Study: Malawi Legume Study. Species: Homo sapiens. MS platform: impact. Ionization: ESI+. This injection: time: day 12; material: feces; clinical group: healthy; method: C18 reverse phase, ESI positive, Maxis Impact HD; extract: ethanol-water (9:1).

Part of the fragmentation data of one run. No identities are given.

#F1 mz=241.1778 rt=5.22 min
Major (> 10 %): 241.177
Minor (≤ 10 %): 193.006; 193.911; 196.137; 198.996; 204.197; 209.103; 219.076; 221.120; 224.985

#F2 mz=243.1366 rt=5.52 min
Major (> 10 %): 243.136
Minor (≤ 10 %): 95.085; 97.102; 123.106; 124.990; 134.977; 152.939; 158.969; 179.979; 185.039; 190.152; 225.031; 234.935

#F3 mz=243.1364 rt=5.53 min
Major (> 10 %): 243.136
Minor (≤ 10 %): 84.958; 113.132; 143.996; 228.914; 241.091

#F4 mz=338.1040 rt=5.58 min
Major (> 10 %): 85.062; 125.038; 137.049; 190.914; 199.937; 214.908; 256.895; 260.996; 265.019; 265.105; 285.026; 295.897; 301.261; 317.124; 331.214; 336.237

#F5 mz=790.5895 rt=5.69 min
Major (> 10 %): 117.091; 120.085; 175.126; 184.052; 184.072; 238.997; 284.034; 292.907; 306.090; 313.925; 354.737; 369.323; 471.152; 542.095; 638.599; 678.009; 710.190; 746.068; 773.310; 773.605; 784.659; 790.588

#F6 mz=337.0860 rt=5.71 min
Major (> 10 %): 161.097; 204.937; 209.047; 224.942; 226.097; 256.158; 270.943; 271.036; 284.885; 301.932; 312.971; 331.902; 332.226; 334.103; 335.221

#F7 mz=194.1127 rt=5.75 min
Major (> 10 %): 102.949; 107.054; 116.998; 134.960; 135.044; 149.936; 159.105; 166.049; 171.984; 175.094

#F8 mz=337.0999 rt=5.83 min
Major (> 10 %): 262.953; 337.105
Minor (≤ 10 %): 180.110; 185.106; 195.944; 196.946; 198.979; 219.069; 295.194; 296.070; 313.199; 330.139; 335.273

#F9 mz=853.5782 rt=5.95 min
Major (> 10 %): 137.097; 138.054; 175.130; 237.116; 245.000; 267.023; 271.155; 279.902; 321.161; 369.797; 375.111; 421.231; 539.103; 553.536; 659.393; 677.517; 767.980; 768.925; 798.048; 806.002; 806.101; 815.012

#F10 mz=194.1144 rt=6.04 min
Major (> 10 %): 135.027; 135.047; 136.929; 170.982

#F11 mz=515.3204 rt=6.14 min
Major (> 10 %): 86.095; 104.107; 156.033; 313.270; 330.929; 395.026; 428.229; 459.248; 490.027; 512.305; 515.322
Minor (≤ 10 %): 117.987; 250.938; 271.307; 277.944; 329.003; 366.998; 439.080; 440.248; 459.294; 478.328; 504.659

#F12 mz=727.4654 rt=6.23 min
Major (> 10 %): 727.462
Minor (≤ 10 %): 79.940; 104.108; 137.080; 179.019; 196.909; 241.088; 342.887; 367.034; 382.861; 384.263; 429.340; 433.204; 439.187; 460.262; 521.161; 533.682; 571.489; 613.206; 656.352; 697.737; 720.056

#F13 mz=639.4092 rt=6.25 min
Major (> 10 %): 639.410
Minor (≤ 10 %): 156.079; 187.082; 199.026; 201.154; 227.162; 242.285; 244.096; 245.123; 285.717; 301.052; 348.140; 375.199; 408.809; 445.034; 459.981; 465.725; 473.151; 518.186; 553.306; 580.267; 594.898

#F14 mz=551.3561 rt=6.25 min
Major (> 10 %): 551.360
Minor (≤ 10 %): 184.071; 196.993; 199.096; 208.052; 240.266; 242.280; 277.101; 303.053; 335.144; 340.893; 345.832; 346.822; 473.422; 481.098; 487.088; 505.499; 510.026; 518.033; 518.969; 522.049; 548.054

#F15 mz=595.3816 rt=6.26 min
Major (> 10 %): 595.383
Minor (≤ 10 %): 89.057; 125.056; 127.096; 135.079; 142.059; 171.093; 181.006; 204.972; 215.087; 259.113; 268.889; 271.158; 313.262; 415.783; 509.282; 510.273; 538.534; 562.029; 568.291; 570.053; 570.472

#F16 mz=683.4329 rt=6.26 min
Major (> 10 %): 683.436
Minor (≤ 10 %): 137.057; 140.069; 270.992; 337.108; 348.189; 349.102; 374.984; 376.965; 386.794; 435.229; 466.209; 492.974; 554.263; 570.229; 597.355; 633.020; 649.311; 675.850; 680.047; 680.477; 681.509

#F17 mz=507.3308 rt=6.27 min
Major (> 10 %): 507.329
Minor (≤ 10 %): 95.083; 172.905; 177.093; 183.022; 249.244; 304.189; 330.154; 337.274; 355.126; 357.240; 367.278; 404.038; 421.222; 433.768; 437.082; 447.463; 463.007; 465.791; 485.167; 493.286; 505.311

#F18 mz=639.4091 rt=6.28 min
Major (> 10 %): 639.412
Minor (≤ 10 %): 151.073; 174.078; 184.106; 191.013; 218.185; 229.041; 303.990; 346.887; 376.041; 510.660; 534.247; 543.148; 547.059; 553.275; 557.992; 584.616; 585.558; 607.144; 614.729; 616.027; 637.326

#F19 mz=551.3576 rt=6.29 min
Major (> 10 %): 551.355
Minor (≤ 10 %): 144.078; 164.112; 168.864; 184.075; 186.086; 250.942; 261.195; 292.236; 313.248; 358.043; 375.766; 428.343; 497.995; 498.030; 502.599; 507.905; 517.432; 522.290; 534.565; 539.583; 549.594

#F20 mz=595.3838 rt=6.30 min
Major (> 10 %): 433.232; 595.381
Minor (≤ 10 %): 151.979; 154.993; 178.121; 227.035; 227.098; 242.943; 246.930; 256.990; 270.088; 276.842; 288.072; 294.978; 304.190; 321.211; 331.238; 339.300; 341.303; 352.976; 390.146; 529.378

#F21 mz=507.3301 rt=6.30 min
Major (> 10 %): 507.331
Minor (≤ 10 %): 104.111; 111.117; 146.150; 148.897; 233.030; 259.121; 281.002; 322.997; 337.893; 339.299; 344.174; 369.357; 380.899; 384.102; 424.930; 443.041; 446.420; 452.409; 458.250; 478.212; 485.004

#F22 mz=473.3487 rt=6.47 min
Major (> 10 %): 340.055; 473.348
Minor (≤ 10 %): 126.029; 143.034; 172.011; 229.035; 249.023; 275.263; 318.913; 337.978; 355.236; 373.231; 402.241; 413.176; 419.243; 428.180; 441.179; 446.489; 449.220; 458.317; 470.306; 471.843

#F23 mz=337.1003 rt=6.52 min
Major (> 10 %): 172.950; 224.136; 224.908; 225.079; 230.998; 255.066; 257.019; 273.039; 295.975; 299.121; 301.033; 307.112; 312.949; 313.843; 319.287; 320.275; 331.220

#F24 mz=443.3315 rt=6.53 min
Major (> 10 %): 177.032; 179.002; 229.013; 269.019; 401.235; 443.335
Minor (≤ 10 %): 85.098; 117.090; 165.812; 177.163; 193.032; 203.054; 215.023; 285.139; 352.201; 355.221; 401.338; 426.348; 431.460; 440.216; 440.418

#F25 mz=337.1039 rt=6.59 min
Major (> 10 %): 337.105
Minor (≤ 10 %): 82.943; 140.985; 220.853; 285.055; 291.193; 292.926; 320.057; 326.026; 330.919; 332.200; 335.171; 335.219

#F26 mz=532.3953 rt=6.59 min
Major (> 10 %): 122.027; 128.954; 132.988; 142.936; 158.983; 160.030; 193.155; 235.127; 262.889; 279.949; 295.698; 299.137; 314.269; 361.205; 373.122; 431.234; 447.911; 473.213; 479.997; 487.718; 508.267; 530.521

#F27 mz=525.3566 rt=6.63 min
Major (> 10 %): 85.101; 127.017; 156.911; 231.095; 271.196; 308.875; 339.297; 340.296; 341.307; 353.305; 371.012; 396.976; 421.280; 421.311; 422.267; 459.100; 484.704; 493.152; 493.228; 506.351; 522.352; 525.351

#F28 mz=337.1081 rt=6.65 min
Major (> 10 %): 337.107
Minor (≤ 10 %): 76.038; 81.061; 107.048; 195.143; 197.079; 211.000; 231.924; 264.230; 295.900; 298.275; 318.958; 335.225

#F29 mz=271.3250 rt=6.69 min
Major (> 10 %): 99.987; 105.045; 165.072; 176.970; 189.005; 189.048; 190.957; 230.140; 249.965; 254.250; 256.073; 260.893

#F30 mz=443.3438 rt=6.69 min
Major (> 10 %): 152.884; 166.977; 193.121; 199.032; 203.049; 211.976; 215.023; 230.080; 321.283; 327.986; 345.217; 353.009; 378.946; 385.019; 394.969; 396.314; 396.959; 409.987; 418.981; 435.994; 436.821; 441.238

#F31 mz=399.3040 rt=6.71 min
Major (> 10 %): 264.274; 399.308
Minor (≤ 10 %): 97.101; 99.985; 158.042; 159.967; 186.178; 215.025; 236.922; 247.940; 277.851; 287.119; 325.324; 349.988; 359.735; 366.982; 367.988; 377.003

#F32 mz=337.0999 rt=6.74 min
Major (> 10 %): 81.069; 107.048; 111.116; 135.113; 138.069; 140.997; 151.053; 152.067; 176.158; 198.992; 263.229; 293.114; 296.178; 308.155; 331.085; 335.208; 335.279

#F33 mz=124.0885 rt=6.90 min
Major (> 10 %): 124.086
Minor (≤ 10 %): 100.947; 107.059; 109.141

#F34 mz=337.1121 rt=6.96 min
Major (> 10 %): 95.089; 117.997; 125.985; 126.054; 153.126; 193.174; 249.080; 278.241; 279.156; 289.003; 311.181; 313.200; 320.082; 330.812; 331.196; 331.224; 335.292

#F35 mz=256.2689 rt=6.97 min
Major (> 10 %): 88.074; 102.091; 125.127; 134.974; 150.133; 154.128; 180.017; 224.962; 231.139

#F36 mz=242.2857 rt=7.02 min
Major (> 10 %): 242.288
Minor (≤ 10 %): 131.976; 132.967; 159.004; 180.954

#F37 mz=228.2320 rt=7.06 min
Major (> 10 %): 81.069; 83.083; 84.069; 84.083; 90.976; 95.084; 125.062; 131.007; 142.986; 145.956; 168.037; 168.081; 177.017; 181.017; 186.012; 187.072

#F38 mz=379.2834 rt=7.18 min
Major (> 10 %): 121.103; 167.032; 169.040; 379.284
Minor (≤ 10 %): 166.114; 184.076; 197.102; 228.978; 246.073; 248.959; 264.265; 316.368; 319.235; 337.210; 359.337; 377.161

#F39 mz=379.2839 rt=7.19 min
Major (> 10 %): 337.202; 379.282
Minor (≤ 10 %): 125.092; 145.981; 155.009; 170.023; 184.077; 205.082; 220.156; 233.228; 251.101; 263.957; 264.259; 265.190; 319.244; 332.900; 333.178; 339.209; 342.218; 377.366

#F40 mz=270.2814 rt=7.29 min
Major (> 10 %): 270.282
Minor (≤ 10 %): 80.946; 88.021; 99.108; 181.062; 213.015; 216.151; 229.137; 267.047

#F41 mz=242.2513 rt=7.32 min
Major (> 10 %): 206.994; 222.188; 242.252
Minor (≤ 10 %): 83.084; 125.035; 165.128

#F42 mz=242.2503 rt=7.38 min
Major (> 10 %): 242.248
Minor (≤ 10 %): 97.103; 108.047; 111.087; 196.199; 199.101; 216.129; 223.183; 240.110

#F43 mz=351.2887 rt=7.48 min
Major (> 10 %): 331.221; 351.286
Minor (≤ 10 %): 80.948; 95.016; 95.086; 125.132; 141.064; 184.046; 184.070; 185.080; 221.146; 283.100; 309.134; 313.292; 335.073; 343.293

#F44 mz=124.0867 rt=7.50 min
Major (> 10 %): 124.086
Minor (≤ 10 %): 84.962

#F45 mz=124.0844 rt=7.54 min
Major (> 10 %): 124.087
Minor (≤ 10 %): 84.055; 115.969

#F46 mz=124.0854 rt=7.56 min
Major (> 10 %): 124.087
Minor (≤ 10 %): 96.043; 108.045; 116.972

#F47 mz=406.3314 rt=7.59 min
Major (> 10 %): 85.099; 184.074; 361.330; 375.686; 406.331
Minor (≤ 10 %): 90.975; 148.983; 316.148; 331.738; 339.214; 340.205; 357.220; 360.316; 386.866

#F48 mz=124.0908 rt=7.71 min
Major (> 10 %): 123.093; 124.087
Minor (≤ 10 %): 123.740

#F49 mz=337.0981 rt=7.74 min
Major (> 10 %): 80.943; 99.118; 100.109; 121.086; 123.117; 182.897; 184.886; 202.009; 215.095; 248.989; 289.262; 292.839; 335.121; 335.317

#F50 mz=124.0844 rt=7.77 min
Major (> 10 %): 123.094; 124.086
Minor (≤ 10 %): 124.037; 124.064

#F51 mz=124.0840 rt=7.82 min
Major (> 10 %): 124.087
Minor (≤ 10 %): 116.970

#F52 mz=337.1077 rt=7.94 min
Major (> 10 %): 337.103
Minor (≤ 10 %): 180.913; 184.886; 220.880; 224.210; 270.832; 279.108; 280.122; 335.165; 335.213; 335.329

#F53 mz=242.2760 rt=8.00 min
Major (> 10 %): 85.101; 97.104; 155.976; 183.049; 198.954

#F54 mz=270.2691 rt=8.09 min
Major (> 10 %): 85.066; 88.998; 147.078; 171.030; 200.959; 231.121; 252.275

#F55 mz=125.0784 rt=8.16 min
Major (> 10 %): 83.061; 116.968; 125.077
Minor (≤ 10 %): 108.056; 117.968

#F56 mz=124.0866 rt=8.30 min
Major (> 10 %): 123.089; 124.087
Minor (≤ 10 %): 123.964; 124.054

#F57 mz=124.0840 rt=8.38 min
Major (> 10 %): 124.087
Minor (≤ 10 %): 83.060; 101.948; 102.971; 107.063; 115.967

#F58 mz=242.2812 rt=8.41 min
Major (> 10 %): 85.101; 242.285
Minor (≤ 10 %): 182.151; 184.899; 228.896; 231.902

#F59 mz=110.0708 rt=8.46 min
Major (> 10 %): 87.995; 97.009; 98.009; 99.896; 106.015; 110.068

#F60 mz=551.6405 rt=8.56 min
Major (> 10 %): 184.887; 298.346; 384.740; 417.218; 551.639
Minor (≤ 10 %): 90.056; 111.116; 145.050; 190.871; 190.910; 208.914; 252.233; 281.297; 370.940; 383.147; 432.179; 465.241; 467.089; 484.192; 484.683; 525.999; 547.918

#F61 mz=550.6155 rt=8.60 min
Major (> 10 %): 105.070; 117.090; 162.908; 184.874; 184.893; 185.885; 190.909; 233.091; 246.976; 252.271; 263.717; 284.919; 296.329; 298.291; 298.342; 299.344; 314.969; 346.789; 387.217; 418.739; 440.965; 470.857

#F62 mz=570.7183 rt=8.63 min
Major (> 10 %): 370.787; 568.563; 570.721
Minor (≤ 10 %): 80.947; 203.146; 213.127; 225.106; 232.101; 247.836; 248.170; 270.277; 311.306; 346.784; 352.802; 389.250; 401.136; 402.726; 446.702; 567.619; 567.665; 568.413; 569.054

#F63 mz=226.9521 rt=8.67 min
Major (> 10 %): 90.976; 127.974; 131.109; 179.975; 184.964; 184.983; 187.089
Minor (≤ 10 %): 91.981; 99.041; 99.972; 129.966; 141.125; 158.950; 172.091; 226.950
